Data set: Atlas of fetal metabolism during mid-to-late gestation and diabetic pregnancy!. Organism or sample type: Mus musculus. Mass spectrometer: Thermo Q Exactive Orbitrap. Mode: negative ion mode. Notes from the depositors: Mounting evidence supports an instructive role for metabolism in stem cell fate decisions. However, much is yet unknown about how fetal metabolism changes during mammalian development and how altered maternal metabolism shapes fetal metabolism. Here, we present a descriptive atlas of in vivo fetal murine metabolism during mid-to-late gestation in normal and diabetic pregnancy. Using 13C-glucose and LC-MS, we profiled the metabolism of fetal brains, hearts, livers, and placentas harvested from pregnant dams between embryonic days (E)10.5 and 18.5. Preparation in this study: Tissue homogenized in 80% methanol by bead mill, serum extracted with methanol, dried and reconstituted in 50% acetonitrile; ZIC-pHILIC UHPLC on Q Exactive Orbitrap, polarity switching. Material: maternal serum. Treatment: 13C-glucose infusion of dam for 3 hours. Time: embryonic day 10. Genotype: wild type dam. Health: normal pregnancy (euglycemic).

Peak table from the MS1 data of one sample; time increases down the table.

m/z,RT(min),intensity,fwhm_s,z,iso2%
137.0350,6.75,1.8e5,41,-,-
170.8065,6.75,1.5e5,15,-,-
171.0648,6.75,1.5e5,24,-,-
178.8216,6.75,1.3e5,18,-,-
172.8037,6.75,1.2e5,12,-,-
135.0109,6.75,1.2e5,28,-,-
182.8236,6.75,1.2e5,18,-,-
209.7860,6.75,1.1e5,12,-,-
130.9556,6.75,9.7e4,21,-,-
168.8100,6.75,9.3e4,18,-,-
135.0459,6.75,9.1e4,28,-,-
323.0776,6.75,8.7e4,18,-,-
98.9539,6.75,8.7e4,30,-,-
135.0336,6.75,8.4e4,19,-,-
290.0052,6.75,8.2e4,24,-,-
140.8709,6.75,8.1e4,24,-,-
376.8647,6.75,7.8e4,12,-,-
135.0229,6.75,7.2e4,25,-,-
335.0260,6.75,7.1e4,12,-,-
374.8668,6.75,6.7e4,12,-,-
204.9935,6.75,6.2e4,12,-,-
347.9524,6.75,5.8e4,25,-,-
203.0913,6.75,5.2e4,15,-,-
255.8805,6.75,4.3e4,12,-,-
524.0773,6.75,4.3e4,12,-,-
124.0135,6.75,4.1e4,22,-,-
330.9175,6.80,3.9e5,15,1,37
650.1361,6.80,3.7e5,21,1,32
286.9108,6.80,3.6e5,12,-,-
360.0286,6.80,3.5e5,18,1,106
96.9789,6.80,3.3e5,24,-,-
312.9070,6.80,3.1e5,12,-,-
175.8268,6.80,2.8e5,18,-,-
330.0180,6.80,2.6e5,18,-,-
209.9328,6.80,2.6e5,15,-,-
332.0159,6.80,2.5e5,15,-,-
167.8327,6.80,2.0e5,12,-,-
202.9963,6.80,1.8e5,15,-,-
348.0857,6.80,1.6e5,21,-,-
181.0704,6.80,1.6e5,28,-,-
365.1186,6.80,1.4e5,12,-,-
213.0757,6.80,1.4e5,21,-,-
314.9040,6.80,1.3e5,15,-,-
288.9079,6.80,1.1e5,12,-,-
333.0192,6.80,1.1e5,12,-,-
331.0215,6.80,1.1e5,12,-,-
285.0442,6.80,1.1e5,15,-,-
110.9742,6.80,1.0e5,18,-,-
315.0008,6.80,1.0e5,12,-,-
448.0373,6.80,1.0e5,24,-,-
130.8876,6.80,9.5e4,15,-,-
368.0465,6.80,9.4e4,15,-,-
128.8905,6.80,8.8e4,21,-,-
366.0483,6.80,8.8e4,12,-,-
313.0031,6.80,8.6e4,12,-,-
167.0119,6.80,7.6e4,25,-,-
333.0282,6.80,7.4e4,15,-,-
172.7692,6.80,6.8e4,15,-,-
334.9842,6.80,6.3e4,22,-,-
217.0814,6.80,6.3e4,34,-,-
334.0226,6.80,6.2e4,12,-,-
336.9826,6.80,5.8e4,12,-,-
332.0248,6.80,4.9e4,12,-,-
267.9912,6.80,4.8e4,15,-,-
282.1182,6.80,4.7e4,22,-,-
251.0954,6.85,3.8e5,18,-,-
283.1128,6.85,3.6e5,18,-,-
253.1023,6.85,3.4e5,15,-,-
190.0344,6.85,3.1e5,18,-,-
158.0322,6.85,2.9e5,15,-,-
138.8738,6.85,2.7e5,27,-,-
252.0987,6.85,2.6e5,18,-,-
256.1123,6.85,2.6e5,18,-,-
245.0422,6.85,2.5e5,34,1,25
136.8759,6.85,2.3e5,31,-,-
160.0599,6.85,2.1e5,18,-,-
252.9403,6.85,2.0e5,12,-,-
223.0669,6.85,2.0e5,15,-,-
316.0790,6.85,1.9e5,12,-,-
97.0027,6.85,1.9e5,15,-,-
351.0559,6.85,1.9e5,21,-,-
287.0723,6.85,1.8e5,18,-,-
255.0587,6.85,1.6e5,18,-,-
686.1128,6.85,1.5e5,18,1,67
288.0657,6.85,1.4e5,18,-,-
198.9528,6.85,1.4e5,12,-,-
154.0261,6.85,1.3e5,12,-,-
289.0787,6.85,1.3e5,12,-,-
292.0891,6.85,1.2e5,12,-,-
313.0553,6.85,1.1e5,18,-,-
291.0354,6.85,1.1e5,15,-,-
282.0323,6.85,1.1e5,12,-,-
273.1002,6.85,1.1e5,18,-,-
214.0475,6.85,1.0e5,12,-,-
140.0085,6.85,1.0e5,21,-,-
364.9520,6.85,1.0e5,15,-,-
209.0287,6.85,1.0e5,27,-,-
326.0637,6.85,1.0e5,12,-,-
288.0754,6.85,1.0e5,12,-,-
362.9545,6.85,9.7e4,18,-,-
